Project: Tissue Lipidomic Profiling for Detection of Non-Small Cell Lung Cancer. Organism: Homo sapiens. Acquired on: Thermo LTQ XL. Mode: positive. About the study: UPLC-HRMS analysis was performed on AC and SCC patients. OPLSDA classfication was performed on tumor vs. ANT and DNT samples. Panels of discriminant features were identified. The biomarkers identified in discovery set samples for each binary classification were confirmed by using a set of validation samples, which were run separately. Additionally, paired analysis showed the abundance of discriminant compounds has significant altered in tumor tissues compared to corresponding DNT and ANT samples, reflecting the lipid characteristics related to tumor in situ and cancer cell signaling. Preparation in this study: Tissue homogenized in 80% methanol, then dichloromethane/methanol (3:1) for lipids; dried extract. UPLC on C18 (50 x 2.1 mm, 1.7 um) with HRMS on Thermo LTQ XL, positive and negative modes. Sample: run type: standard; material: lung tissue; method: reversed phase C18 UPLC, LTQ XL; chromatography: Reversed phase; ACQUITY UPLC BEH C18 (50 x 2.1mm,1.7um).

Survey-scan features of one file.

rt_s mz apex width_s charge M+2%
953 342.3366 2.4e5 5 - -
953 474.2679 1.7e5 19 - -
954 889.8004 3.7e5 23 - -
954 272.2582 2.5e5 26 - -
954 149.0822 2.4e5 19 - -
954 150.1025 2.4e5 43 - -
954 312.3259 2.2e5 19 - -
954 100.0761 2.0e5 9 - -
954 121.0398 1.9e5 9 - -
954 953.8186 1.8e5 8 - -
955 721.6445 2.6e5 26 - -
955 146.0923 2.3e5 63 - -
955 305.2685 2.1e5 9 - -
955 537.4879 2.0e5 9 - -
957 152.0818 1.9e5 14 - -
957 205.0588 1.9e5 7 - -
958 888.8003 4.0e5 21 - -
958 789.6678 2.7e5 8 - -
958 143.0814 2.6e5 18 - -
958 128.0707 2.5e5 85 - -
958 380.3371 2.2e5 7 - -
958 227.2117 2.2e5 12 - -
958 1028.5538 2.1e5 11 - -
959 318.2404 2.8e5 20 - -
959 345.0790 2.7e5 9 - -
959 883.7145 2.5e5 6 - -
959 336.3107 2.4e5 7 - -
959 139.0753 2.3e5 14 - -
959 142.0863 2.1e5 20 - -
960 893.7558 2.6e5 6 - -
961 135.1015 2.8e5 81 - -
961 338.3336 2.5e5 8 - -
961 212.2008 2.3e5 7 - -
961 111.0556 2.1e5 11 - -
961 707.2200 2.1e5 8 - -
961 337.3294 2.0e5 11 - -
962 212.1644 2.9e5 109 - -
962 263.2368 2.3e5 12 - -
962 135.1168 2.2e5 21 - -
962 620.5583 1.9e5 9 - -
964 311.2216 2.4e5 40 - -
964 486.3903 2.4e5 27 - -
964 283.2253 2.4e5 25 - -
964 121.1589 2.3e5 34 - -
964 211.1327 2.0e5 6 - -
964 460.2941 2.0e5 12 - -
965 251.0611 2.9e5 79 - -
965 603.5342 2.5e5 12 - -
965 955.8345 2.5e5 11 - -
965 294.2425 2.3e5 10 - -
965 163.1116 2.2e5 17 - -
965 273.1673 2.1e5 14 - -
965 365.0860 2.1e5 25 - -
965 134.1176 2.1e5 23 - -
965 700.5980 2.0e5 9 - -
965 138.0661 1.9e5 19 - -
966 1012.8072 3.2e5 10 - -
966 327.0780 3.0e5 126 - -
966 943.8424 2.8e5 12 - -
966 369.3514 2.7e5 50 - -
966 123.0806 2.7e5 42 - -
966 181.1222 2.5e5 7 - -
966 488.3943 2.4e5 16 - -
966 916.8297 2.1e5 10 - -
966 268.2270 1.9e5 10 - -
967 944.8618 3.5e5 17 1 -
967 183.0804 3.2e5 145 - -
967 246.1012 2.9e5 30 - -
967 665.5822 2.7e5 37 - -
967 126.0551 2.6e5 28 - -
967 206.1898 2.4e5 5 - -
967 981.8500 2.3e5 7 - -
967 229.1798 2.2e5 48 - -
968 266.2477 3.1e5 76 - -
968 503.4415 2.6e5 19 - -
968 954.8311 2.6e5 11 - -
968 255.2316 2.3e5 7 - -
968 177.1273 2.3e5 15 - -
968 371.3153 2.0e5 9 - -
968 146.0599 2.0e5 14 - -
969 548.8475 2.7e5 47 - -
969 329.3243 2.6e5 70 - -
969 110.0603 2.4e5 47 - -
969 155.1178 2.4e5 34 - -
969 738.5487 2.3e5 10 - -
969 223.1691 2.1e5 22 - -
969 276.1957 2.0e5 23 - -
971 188.1280 2.6e5 15 - -
971 173.0811 2.5e5 13 - -
972 156.1019 2.9e5 43 - -
972 339.2893 2.5e5 33 - -
972 445.4271 2.2e5 16 - -
972 647.5582 2.1e5 8 - -
972 751.5593 1.8e5 5 - -
973 896.7721 3.2e5 17 - -
973 127.0867 3.0e5 101 - -
973 223.1483 2.9e5 24 - -
973 300.2896 2.6e5 19 - -
973 368.1132 2.3e5 7 - -
974 389.1231 3.7e5 62 - -
974 859.7135 3.4e5 7 - -
974 766.5798 2.7e5 26 - -
974 895.7700 2.5e5 8 - -
974 556.4419 2.4e5 15 - -
974 277.2160 2.2e5 17 - -
975 116.0708 2.6e5 26 - -
975 636.8995 2.5e5 37 - -
975 758.2208 2.4e5 10 - -
976 780.6331 2.9e5 14 - -
976 427.0757 2.8e5 26 - -
976 100.0761 2.7e5 20 - -
976 280.1623 2.3e5 14 - -
977 434.3239 2.6e5 14 - -
977 263.2368 2.3e5 6 - -
977 186.2216 1.9e5 9 - -
979 327.2528 3.4e5 82 - -
979 149.0821 2.4e5 15 - -
979 546.4879 1.8e5 15 - -
980 759.5216 2.6e5 24 - -
980 194.1176 2.4e5 35 - -
980 173.1365 2.3e5 10 - -
980 256.2269 2.2e5 9 - -
981 134.1175 2.9e5 39 - -
981 767.1767 2.3e5 15 - -
981 326.3053 2.1e5 7 - -
982 899.7448 3.8e5 13 - -
982 919.8465 2.7e5 10 - -
982 659.4079 2.6e5 16 - -
982 170.1538 2.4e5 27 - -
983 470.4398 3.5e5 171 - -
983 311.2215 2.8e5 66 - -
983 166.0974 2.7e5 41 - -
983 142.0862 2.3e5 42 - -
983 1199.8706 2.3e5 9 - -
983 925.7582 2.3e5 8 - -
983 139.0753 2.3e5 19 - -
983 212.2008 2.2e5 27 - -
983 167.0338 2.2e5 14 - -
983 120.1102 2.2e5 8 - -
983 152.0818 1.8e5 14 - -
984 792.6036 2.9e5 89 - -
984 605.5497 2.7e5 16 - -
984 930.8451 2.5e5 7 - -
984 724.5104 2.4e5 10 - -
984 416.3924 2.3e5 12 - -
984 241.2161 2.1e5 14 - -
986 745.5057 2.7e5 112 - -
986 240.2320 2.4e5 42 - -
986 570.4578 2.2e5 10 - -
986 156.1019 2.2e5 8 - -
986 312.3259 2.0e5 8 - -
986 305.2686 2.0e5 33 - -
987 356.3157 2.3e5 10 - -
987 332.3311 2.2e5 21 - -
987 113.1076 2.1e5 19 - -
987 123.0918 2.0e5 15 - -
987 350.2666 2.0e5 19 - -
988 167.1066 3.1e5 61 - -
988 209.2011 2.6e5 14 - -
989 392.2877 2.7e5 63 - -
989 183.1379 2.1e5 8 - -
989 135.0804 2.1e5 14 - -
989 155.0814 2.0e5 9 - -
990 871.7706 3.2e5 12 - -
990 872.7716 3.1e5 15 - -
990 503.4416 2.5e5 10 - -
990 702.4119 2.5e5 34 - -
990 1028.5551 2.5e5 7 - -
990 227.2116 2.2e5 19 - -
990 136.0617 2.1e5 21 - -
990 163.1117 1.9e5 22 - -
990 133.1012 1.9e5 8 - -
991 430.4083 2.4e5 39 - -
991 280.1624 2.4e5 5 - -
991 173.2093 2.2e5 7 - -
991 109.0763 2.1e5 16 - -
991 520.3328 2.0e5 9 - -
993 707.2204 2.2e5 19 - -
994 229.1798 2.4e5 52 - -
994 256.2268 2.3e5 10 - -
994 193.1223 2.2e5 16 - -
995 136.0757 2.5e5 14 - -
995 658.4112 2.4e5 20 - -
995 227.1835 2.3e5 15 - -
995 239.2004 2.0e5 12 - -
996 123.0806 2.8e5 29 - -
996 111.0556 2.4e5 36 - -
996 184.1696 2.4e5 37 - -
996 355.2835 2.0e5 14 - -
996 485.4673 2.0e5 10 - -
996 170.0661 1.8e5 9 - -
998 948.8930 3.6e5 12 1 -
998 495.3320 3.1e5 63 - -
998 399.2357 2.5e5 41 - -
998 204.1231 2.4e5 28 - -
998 379.3376 2.3e5 33 - -
998 937.8179 1.8e5 8 - -
1000 223.1692 2.6e5 21 - -
1000 103.1138 2.4e5 13 - -
1000 116.0708 2.3e5 23 - -
